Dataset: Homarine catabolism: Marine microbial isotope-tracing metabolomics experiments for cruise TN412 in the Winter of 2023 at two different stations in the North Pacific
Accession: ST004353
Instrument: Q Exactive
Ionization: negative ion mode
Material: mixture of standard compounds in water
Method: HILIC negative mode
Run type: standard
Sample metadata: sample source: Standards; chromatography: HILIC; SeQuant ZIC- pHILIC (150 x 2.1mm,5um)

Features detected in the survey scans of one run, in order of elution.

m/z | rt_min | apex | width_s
515.162 | 12.17 | 1.0e5 | 10
147.029 | 12.17 | 6.7e4 | 16
165.040 | 12.17 | 3.2e4 | 7
123.923 | 12.17 | 2.6e4 | 13
683.226 | 12.19 | 1.1e5 | 8
496.179 | 12.19 | 8.4e4 | 9
99.044 | 12.19 | 4.2e4 | 22
151.039 | 12.22 | 3.2e4 | 9
150.937 | 12.22 | 3.0e4 | 8
377.086 | 12.24 | 1.1e5 | 11
705.207 | 12.25 | 5.5e4 | 8
379.056 | 12.25 | 5.0e4 | 13
113.060 | 12.25 | 4.6e4 | 20
228.070 | 12.25 | 4.4e4 | 17
385.061 | 12.25 | 3.9e4 | 8
121.028 | 12.27 | 1.7e5 | 168
96.976 | 12.27 | 1.4e5 | 94
385.073 | 12.27 | 1.1e5 | 11
174.954 | 12.27 | 7.6e4 | 23
509.149 | 12.27 | 4.1e4 | 5
95.979 | 12.28 | 2.0e5 | 58
115.003 | 12.28 | 5.2e4 | 19
239.140 | 12.28 | 4.4e4 | 15
530.128 | 12.30 | 1.0e5 | 9
149.002 | 12.30 | 4.7e4 | 11
78.966 | 12.30 | 4.2e4 | 22
283.629 | 12.30 | 4.2e4 | 13
552.110 | 12.30 | 3.6e4 | 5
221.986 | 12.31 | 5.8e4 | 10
155.946 | 12.31 | 4.6e4 | 8
114.935 | 12.31 | 3.4e4 | 7
287.959 | 12.31 | 3.3e4 | 7
232.924 | 12.33 | 6.9e4 | 25
82.960 | 12.33 | 5.2e4 | 12
355.048 | 12.34 | 1.5e5 | 6
406.902 | 12.34 | 1.1e5 | 20
212.017 | 12.34 | 6.7e4 | 179
184.007 | 12.34 | 6.3e4 | 54
79.956 | 12.34 | 6.1e4 | 13
446.152 | 12.34 | 6.1e4 | 4
377.030 | 12.34 | 5.5e4 | 6
246.002 | 12.34 | 5.0e4 | 4
228.003 | 12.36 | 1.5e5 | 9
173.957 | 12.36 | 1.2e5 | 19
109.040 | 12.36 | 6.2e4 | 9
135.970 | 12.36 | 5.9e4 | 8
133.032 | 12.36 | 2.5e4 | 6
211.279 | 12.37 | 5.1e4 | 43
293.976 | 12.39 | 1.2e5 | 7
333.968 | 12.40 | 5.1e4 | 9
293.054 | 12.42 | 5.2e4 | 6
159.992 | 12.43 | 4.0e4 | 6
239.140 | 12.43 | 3.9e4 | 6
278.001 | 12.45 | 7.1e4 | 16
167.057 | 12.45 | 3.5e4 | 18
74.024 | 12.47 | 1.2e5 | 14
350.041 | 12.47 | 8.8e4 | 8
212.132 | 12.47 | 6.7e4 | 112
271.974 | 12.47 | 3.5e4 | 6
116.927 | 12.48 | 1.8e5 | 7
231.982 | 12.48 | 7.5e4 | 7
231.060 | 12.48 | 7.0e4 | 11
194.906 | 12.48 | 6.3e4 | 15
80.916 | 12.48 | 5.6e4 | 25
144.027 | 12.48 | 5.1e4 | 6
188.017 | 12.48 | 4.1e4 | 5
91.029 | 12.48 | 2.8e4 | 7
144.975 | 12.50 | 1.8e5 | 6
96.959 | 12.50 | 7.9e4 | 5
372.022 | 12.50 | 5.1e4 | 7
61.027 | 12.51 | 8.0e4 | 20
262.908 | 12.51 | 5.1e4 | 5
96.984 | 12.51 | 3.9e4 | 10
140.965 | 12.53 | 6.0e4 | 31
328.059 | 12.54 | 1.8e5 | 11
235.953 | 12.54 | 4.6e4 | 32
72.008 | 12.54 | 4.4e4 | 10
143.070 | 12.54 | 3.2e4 | 6
180.958 | 12.56 | 5.8e4 | 31
397.023 | 12.56 | 5.8e4 | 28
228.070 | 12.56 | 4.3e4 | 11
134.972 | 12.56 | 4.2e4 | 12
246.930 | 12.56 | 4.2e4 | 13
61.009 | 12.57 | 3.4e4 | 6
208.020 | 12.60 | 1.3e5 | 9
273.992 | 12.60 | 7.3e4 | 8
186.025 | 12.60 | 4.7e4 | 10
135.970 | 12.62 | 5.0e4 | 34
293.176 | 12.62 | 3.9e4 | 8
204.059 | 12.65 | 5.9e4 | 11
157.011 | 12.65 | 5.7e4 | 6
337.063 | 12.65 | 5.5e4 | 5
241.996 | 12.65 | 4.2e4 | 7
226.018 | 12.65 | 4.1e4 | 6
61.002 | 12.67 | 1.6e5 | 9
315.081 | 12.67 | 8.2e4 | 6
176.025 | 12.68 | 1.0e5 | 16
65.013 | 12.68 | 6.2e4 | 26
86.024 | 12.68 | 4.8e4 | 18
82.960 | 12.70 | 2.8e4 | 6
61.027 | 12.71 | 9.1e4 | 7
218.067 | 12.71 | 8.1e4 | 8
221.154 | 12.73 | 2.8e4 | 7
200.056 | 12.74 | 5.7e4 | 9
177.033 | 12.74 | 5.6e4 | 16
143.045 | 12.74 | 3.9e4 | 9
105.935 | 12.76 | 5.8e4 | 21
199.170 | 12.76 | 5.6e4 | 40
95.961 | 12.76 | 4.4e4 | 7
230.046 | 12.76 | 4.3e4 | 7
351.093 | 12.76 | 3.9e4 | 17
349.184 | 12.77 | 1.1e5 | 5
236.063 | 12.77 | 7.7e4 | 14
239.140 | 12.77 | 4.8e4 | 16
122.984 | 12.77 | 4.6e4 | 12
226.910 | 12.77 | 3.6e4 | 25
135.044 | 12.77 | 2.9e4 | 9
61.027 | 12.79 | 8.9e4 | 12
357.155 | 12.79 | 5.7e4 | 6
371.167 | 12.79 | 4.6e4 | 5
96.959 | 12.79 | 3.5e4 | 24
100.039 | 12.79 | 3.3e4 | 12
397.130 | 12.80 | 6.5e4 | 14
212.875 | 12.80 | 4.8e4 | 25
167.057 | 12.80 | 3.7e4 | 11
113.023 | 12.80 | 3.2e4 | 9
107.049 | 12.80 | 2.9e4 | 15
145.122 | 12.80 | 2.9e4 | 6
107.035 | 12.82 | 1.3e5 | 6
185.045 | 12.82 | 1.1e5 | 13
109.040 | 12.82 | 1.0e5 | 5
129.091 | 12.82 | 9.9e4 | 28
175.061 | 12.82 | 8.8e4 | 10
141.055 | 12.82 | 8.5e4 | 16
97.065 | 12.82 | 7.3e4 | 12
165.040 | 12.82 | 3.4e4 | 6
157.050 | 12.83 | 5.6e4 | 6
305.080 | 12.85 | 6.4e4 | 17
227.980 | 12.85 | 4.2e4 | 6
172.010 | 12.85 | 4.0e4 | 7
287.050 | 12.88 | 1.0e5 | 7
259.976 | 12.88 | 5.4e4 | 9
114.019 | 12.88 | 5.3e4 | 12
161.045 | 12.88 | 4.8e4 | 12
217.007 | 12.88 | 4.4e4 | 5
114.935 | 12.88 | 3.9e4 | 23
157.012 | 12.88 | 3.8e4 | 6
80.916 | 12.88 | 3.8e4 | 11
143.070 | 12.88 | 3.3e4 | 19
194.004 | 12.89 | 1.2e5 | 12
115.003 | 12.89 | 8.2e4 | 13
171.102 | 12.89 | 3.5e4 | 11
120.971 | 12.89 | 3.4e4 | 19
93.017 | 12.89 | 3.0e4 | 13
221.154 | 12.89 | 2.0e4 | 8
339.904 | 12.91 | 3.6e4 | 14
293.176 | 12.91 | 3.6e4 | 14
187.987 | 12.93 | 5.0e4 | 12
290.023 | 12.94 | 5.4e4 | 7
123.872 | 12.94 | 2.6e4 | 8
172.970 | 12.96 | 3.2e4 | 13
61.002 | 12.97 | 1.4e5 | 6
323.005 | 12.97 | 4.5e4 | 9
301.966 | 12.97 | 3.9e4 | 14
61.027 | 12.99 | 8.3e4 | 15
423.030 | 13.00 | 1.6e5 | 26
106.040 | 13.00 | 8.5e4 | 3
394.994 | 13.00 | 4.4e4 | 15
214.081 | 13.02 | 1.6e5 | 8
329.022 | 13.02 | 9.5e4 | 11
95.975 | 13.02 | 4.0e4 | 16
173.957 | 13.02 | 3.9e4 | 12
296.038 | 13.02 | 3.4e4 | 4
91.029 | 13.02 | 3.3e4 | 7
96.008 | 13.02 | 2.8e4 | 4
80.974 | 13.03 | 4.4e4 | 14
307.028 | 13.03 | 3.2e4 | 10
105.935 | 13.05 | 3.7e4 | 17
194.939 | 13.05 | 3.5e4 | 6
61.004 | 13.06 | 5.1e4 | 11
148.961 | 13.08 | 3.0e4 | 12
154.959 | 13.09 | 4.8e4 | 5
172.970 | 13.09 | 3.9e4 | 5
82.960 | 13.09 | 3.3e4 | 20
246.930 | 13.11 | 5.5e4 | 16
166.957 | 13.13 | 7.6e4 | 23
206.046 | 13.14 | 3.9e4 | 13
157.086 | 13.14 | 2.6e4 | 5
293.087 | 13.16 | 8.7e4 | 12
180.957 | 13.17 | 1.5e5 | 9
140.965 | 13.17 | 9.6e4 | 12
328.925 | 13.17 | 8.8e4 | 17
284.268 | 13.17 | 4.5e4 | 13
148.112 | 13.19 | 6.1e4 | 57
262.907 | 13.19 | 5.3e4 | 22
314.886 | 13.21 | 4.4e4 | 9
406.903 | 13.22 | 1.2e5 | 35
244.965 | 13.24 | 1.2e5 | 15
199.170 | 13.24 | 6.3e4 | 9
80.011 | 13.24 | 5.4e4 | 20
